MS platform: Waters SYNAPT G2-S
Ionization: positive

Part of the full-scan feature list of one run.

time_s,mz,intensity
785,115.766,7.4e2
785,115.611,5.9e2
786,180.514,5.5e2
787,114.062,8.1e2
787,115.392,6.5e2
787,115.261,6.5e2
787,115.323,5.9e2
787,182.898,5.1e2
788,115.706,9.3e2
788,114.117,6.7e2
788,182.564,5.6e2
788,182.157,5.3e2
789,115.817,1.3e3
789,760.227,7.4e2
789,115.369,7.1e2
789,114.103,6.9e2
789,114.067,6.3e2
789,115.617,5.8e2
790,115.684,8.1e2
790,115.868,7.1e2
792,115.826,1.1e3
792,115.750,1.1e3
792,115.780,9.2e2
792,115.786,7.3e2
792,113.997,6.8e2
792,115.711,6.3e2
792,427.233,5.7e2
792,115.689,5.4e2
792,182.652,5.3e2
792,182.600,5.0e2
792,182.663,5.0e2
793,182.629,9.6e2
793,115.702,7.7e2
793,115.431,5.7e2
793,115.300,5.3e2
793,115.729,5.3e2
793,114.197,5.0e2
794,182.768,7.6e2
794,115.894,7.3e2
795,180.537,7.1e2
795,114.035,6.9e2
795,115.669,6.9e2
795,115.304,6.7e2
795,114.075,6.0e2
795,115.791,5.7e2
795,180.406,5.7e2
795,114.190,5.6e2
795,115.381,5.2e2
795,114.162,5.0e2
796,114.062,8.8e2
796,182.732,8.6e2
796,114.010,6.7e2
796,114.156,6.2e2
797,115.719,1.3e3
797,760.215,8.3e2
797,115.858,6.5e2
797,114.095,6.5e2
797,115.472,5.9e2
797,180.479,5.6e2
797,115.337,5.2e2
797,449.200,4.8e2
798,115.693,1.0e3
798,426.737,8.0e2
798,114.088,7.5e2
798,180.388,6.2e2
799,182.666,1.0e3
799,114.121,8.5e2
799,115.622,6.4e2
799,182.739,6.4e2
799,182.706,6.3e2
799,182.760,6.1e2
799,114.079,5.9e2
800,115.804,1.1e3
800,724.336,7.4e2
800,115.311,6.2e2
801,115.769,9.0e2
801,115.850,8.0e2
801,182.776,6.9e2
801,115.707,6.6e2
801,115.795,6.2e2
801,115.675,5.7e2
802,115.733,1.1e3
802,115.252,7.4e2
802,115.831,6.6e2
802,810.374,6.5e2
802,115.666,6.1e2
802,115.317,5.0e2
803,114.022,7.6e2
803,114.173,6.8e2
803,115.354,5.9e2
803,115.635,5.7e2
803,182.134,5.4e2
803,182.145,5.0e2
804,182.728,8.4e2
804,180.436,5.8e2
804,115.330,5.2e2
804,115.325,4.9e2
805,115.415,5.4e2
805,189.180,5.1e2
806,115.745,7.1e2
806,115.761,6.4e2
806,115.409,5.2e2
808,115.823,8.4e2
808,115.725,8.1e2
808,115.319,7.7e2
808,114.132,7.5e2
808,182.846,6.5e2
808,114.183,5.4e2
808,182.153,5.3e2
808,115.954,4.8e2
809,182.763,7.2e2
809,114.055,5.7e2
809,180.462,5.1e2
809,115.924,4.8e2
810,115.397,6.0e2
811,115.835,5.6e2
811,115.697,5.4e2
812,115.958,5.0e2
813,115.719,8.9e2
813,115.688,6.1e2
813,182.189,4.8e2
814,810.364,9.0e2
814,182.659,8.7e2
814,189.177,7.7e2
814,638.299,7.7e2
814,182.647,5.3e2
814,182.943,5.2e2
816,182.812,5.9e2
817,115.790,7.4e2
817,115.642,6.3e2
819,471.182,5.9e2
819,115.664,5.4e2
820,155.070,5.9e2
820,115.310,4.9e2
820,810.376,4.9e2
822,115.798,4.8e2
823,573.192,6.4e2
824,115.847,6.0e2
824,557.218,5.8e2
825,375.098,5.2e2
826,299.110,2.5e3
826,385.146,1.2e3
827,687.208,7.0e2
827,659.228,6.5e2
827,729.292,5.3e2
828,401.120,1.6e3
828,487.156,9.2e2
828,283.128,8.1e2
829,100.076,2.3e3
829,315.084,1.9e3
830,252.109,5.5e2
831,136.062,1.7e3
831,126.055,8.8e2
832,254.102,1.2e3
832,236.149,5.3e2
834,189.179,9.0e2
835,762.218,2.3e3
835,172.152,6.2e2
836,117.102,8.2e2
837,156.065,6.0e2
840,487.505,1.6e3
840,799.246,5.0e2
841,838.235,5.0e2
848,763.224,6.6e2
851,516.540,7.7e2
852,326.965,4.8e2
854,266.999,5.0e2
858,429.088,8.0e2
860,281.051,1.6e3
860,571.599,7.7e2
860,542.563,5.4e2
861,829.668,4.8e2
861,768.704,4.8e2
862,356.070,7.1e2
863,820.738,8.0e2
863,796.740,7.4e2
864,355.070,1.7e3
864,794.719,5.0e2
865,341.018,1.2e3
865,810.758,5.2e2
865,815.650,5.0e2
866,570.595,1.5e3
866,665.581,6.0e2
866,829.658,5.5e2
867,415.036,9.0e2
868,808.734,6.7e2
868,797.742,5.7e2
868,817.663,5.2e2
871,822.750,8.2e2
871,848.767,6.6e2
871,810.749,5.4e2
871,282.052,5.4e2
873,522.596,1.2e3
873,824.767,6.6e2
873,836.769,6.1e2
873,258.278,5.7e2
878,401.215,4.9e2
881,523.601,6.6e2
884,552.634,8.2e2
884,836.225,4.9e2
